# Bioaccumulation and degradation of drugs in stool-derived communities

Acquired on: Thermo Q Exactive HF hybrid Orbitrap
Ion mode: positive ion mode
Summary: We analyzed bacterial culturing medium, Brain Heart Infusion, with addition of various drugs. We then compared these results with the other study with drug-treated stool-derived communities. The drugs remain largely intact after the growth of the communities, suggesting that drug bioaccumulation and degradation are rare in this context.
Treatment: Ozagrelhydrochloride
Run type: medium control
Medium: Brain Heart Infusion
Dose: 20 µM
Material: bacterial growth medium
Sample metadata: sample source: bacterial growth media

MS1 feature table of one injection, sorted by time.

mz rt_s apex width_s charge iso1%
325.0383 154 2.5e6 2 - -
205.0682 154 2.3e6 2 - -
100.0760 154 2.1e6 4 - -
221.0955 154 2.0e6 4 - -
303.0562 154 2.0e6 2 - -
199.1077 154 2.0e6 3 1 11
227.1026 154 2.0e6 3 - -
101.0600 154 1.9e6 4 - -
167.0815 154 1.7e6 3 - -
360.2128 154 1.2e6 3 - -
501.2191 154 1.0e6 3 1 41
231.0975 154 1.0e6 2 - -
571.2722 154 9.3e5 2 - -
628.3299 154 8.4e5 2 - -
126.0220 154 7.3e5 2 - -
68.0500 154 7.2e5 3 - -
445.1926 154 7.1e5 4 - -
153.0659 154 6.2e5 4 - -
593.2539 154 6.1e5 3 - -
523.2010 154 5.5e5 2 - -
326.1689 154 4.9e5 6 - -
80.0499 154 4.7e5 3 - -
418.1455 154 4.6e5 2 - -
344.1452 154 4.4e5 2 - -
244.0927 154 4.3e5 4 - -
354.0771 155 3.8e6 2 - -
316.1366 155 2.1e6 4 1 17
371.2288 155 2.1e6 2 1 31
84.0812 155 1.5e6 4 - -
358.1607 155 1.5e6 3 - -
138.0526 155 1.5e6 2 - -
295.1581 155 9.7e5 4 - -
518.2457 155 8.7e5 2 - -
277.0896 155 7.9e5 2 - -
402.2346 155 6.3e5 7 - -
244.0793 155 6.0e5 2 - -
348.1591 155 5.8e5 2 - -
650.3113 155 4.9e5 2 - -
572.2928 155 4.7e5 2 - -
429.1978 155 4.4e5 3 - -
358.1972 155 4.2e5 6 - -
405.2123 155 4.2e5 3 - -
197.0534 155 4.2e5 4 - -
393.2108 155 4.1e5 2 - -
597.2885 155 3.9e5 2 - -
264.1078 155 3.7e5 2 - -
229.1182 155 1.9e6 3 - -
327.1163 155 1.5e6 2 - -
274.0911 155 1.5e6 2 - -
365.1800 155 1.0e6 6 - -
379.1951 155 7.4e5 2 - -
477.2377 155 6.4e5 3 - -
395.2628 155 6.3e5 2 - -
553.3339 155 5.9e5 4 - -
395.1900 155 3.4e5 2 - -
373.2808 155 4.4e6 2 1 20
706.3740 155 3.6e6 2 1 34
225.0981 155 3.4e6 2 - -
356.1451 155 3.4e6 2 1 15
282.1423 155 2.4e6 6 - -
312.1529 155 2.4e6 2 - -
281.0742 155 2.2e6 2 - -
295.1288 155 2.1e6 2 1 18
325.1482 155 2.1e6 2 - -
329.1818 155 1.9e6 6 1 14
607.3057 155 1.8e6 2 - -
378.1270 155 1.3e6 2 - -
354.1644 155 1.2e6 3 - -
359.2290 155 1.2e6 3 - -
557.8180 155 1.1e6 2 2 57
330.1295 155 1.1e6 2 - -
774.9038 155 1.1e6 1 - -
276.1442 155 1.0e6 4 - -
368.1795 155 1.0e6 2 - -
463.2163 155 9.3e5 2 - -
421.2556 155 7.9e5 2 - -
561.2854 155 7.6e5 2 - -
510.2319 155 7.4e5 2 - -
281.1130 155 7.3e5 2 - -
275.1003 155 7.0e5 3 - -
339.1650 155 6.3e5 4 - -
324.1548 155 6.1e5 3 - -
381.2115 155 5.9e5 3 - -
139.0978 155 4.5e5 2 - -
208.1808 155 4.2e5 2 - -
456.2563 155 3.9e5 2 - -
353.1799 155 3.5e5 6 - -
242.1497 155 3.4e5 4 - -
144.1019 156 4.3e6 2 1 8
252.1091 156 3.7e6 4 - -
253.1184 156 3.3e6 2 1 13
346.1973 156 3.0e6 2 1 13
690.3431 156 2.9e6 2 1 33
728.3046 156 2.6e6 2 1 31
148.0967 156 1.7e6 3 - -
310.1760 156 1.5e6 3 - -
330.1660 156 1.3e6 2 - -
342.1637 156 1.2e6 2 - -
102.0552 156 1.2e6 2 - -
472.2051 156 1.0e6 2 - -
479.2977 156 1.0e6 2 - -
334.1971 156 1.0e6 5 - -
447.2593 156 9.8e5 2 - -
430.2659 156 9.3e5 2 - -
470.3339 156 9.3e5 2 - -
174.0873 156 7.1e5 4 - -
452.2483 156 6.8e5 2 - -
198.0972 156 6.7e5 2 - -
111.5894 156 6.4e5 2 - -
236.9982 156 6.2e5 2 - -
144.0655 156 5.5e5 3 - -
462.2335 156 5.1e5 2 - -
284.1312 156 4.8e5 4 - -
375.2236 156 4.8e5 5 - -
160.0968 156 4.7e5 3 - -
347.1559 156 4.7e5 2 - -
224.0916 156 4.5e5 4 - -
329.2183 156 4.4e5 2 - -
677.3975 156 4.4e5 2 - -
180.0866 156 3.8e5 4 - -
459.2449 156 3.8e5 3 - -
361.1967 156 3.6e5 2 - -
320.1815 156 4.6e6 4 1 14
488.2507 156 3.9e6 2 1 29
134.0812 156 3.4e6 2 - -
207.0798 156 3.3e6 2 - -
251.1060 156 2.2e6 2 - -
345.2131 156 1.8e6 3 - -
664.3275 156 1.5e6 2 1 39
471.1887 156 1.3e6 2 - -
429.2343 156 6.2e5 3 - -
365.1921 156 5.9e5 3 - -
333.1555 156 5.8e5 2 - -
293.1130 156 5.5e5 2 - -
227.1389 156 5.4e5 3 - -
401.2391 156 5.4e5 3 - -
739.4338 156 5.3e5 2 - -
284.1606 156 5.1e5 3 - -
378.1689 156 4.9e5 2 - -
88.0760 156 4.5e5 5 - -
472.2767 156 3.4e5 4 - -
129.1023 157 3.9e6 2 - -
454.2659 157 3.1e6 2 1 22
197.0894 157 2.6e6 2 - -
304.1866 157 2.5e6 2 - -
373.2081 157 1.5e6 4 - -
391.1973 157 1.5e6 2 - -
213.1233 157 1.2e6 5 - -
316.1867 157 1.1e6 6 - -
776.3461 157 1.1e6 2 - -
148.0426 157 1.1e6 2 - -
157.0972 157 9.4e5 2 - -
291.1550 157 9.0e5 3 - -
368.2293 157 8.7e5 4 - -
337.1606 157 8.7e5 2 - -
405.1798 157 7.6e5 2 - -
417.2339 157 6.5e5 5 - -
527.3185 157 6.5e5 2 - -
435.2451 157 6.1e5 4 - -
557.3292 157 4.9e5 4 - -
176.1042 157 4.7e5 4 - -
419.2434 157 4.5e5 2 - -
431.2499 157 4.2e5 5 - -
322.1425 157 3.8e5 2 - -
127.0503 157 3.6e6 2 - -
283.1269 157 3.5e6 4 - -
351.1762 157 2.7e6 4 1 19
401.2870 157 2.3e6 5 1 25
258.1448 157 2.3e6 2 - -
385.2194 157 2.2e6 2 - -
387.2712 157 2.1e6 2 1 25
578.2489 157 2.0e6 2 1 25
190.1073 157 1.8e6 3 - -
302.1710 157 1.7e6 3 - -
366.1773 157 8.8e5 2 - -
447.2444 157 8.8e5 3 - -
594.3239 157 8.5e5 2 - -
413.2393 157 8.3e5 4 - -
395.2027 157 8.1e5 3 - -
240.1341 157 7.8e5 2 - -
391.1823 157 7.5e5 2 - -
471.2197 157 7.0e5 2 - -
776.4250 157 6.5e5 2 2 106
210.0761 157 5.8e5 2 - -
785.4402 157 5.3e5 2 - -
288.1188 157 5.1e5 2 - -
298.1376 157 4.6e5 4 - -
122.0813 157 4.4e5 2 - -
262.1416 157 4.2e5 3 - -
399.2233 157 3.6e5 2 - -
217.0819 157 4.2e6 2 - -
169.0971 157 4.0e6 2 - -
312.1110 157 2.5e6 5 - -
763.9132 157 1.8e6 4 2 78
407.2287 157 1.6e6 3 1 23
336.1587 157 1.3e6 2 - -
506.2982 157 1.2e6 4 1 30
285.1444 157 1.2e6 4 - -
477.2193 157 1.0e6 2 - -
152.0706 157 1.0e6 2 - -
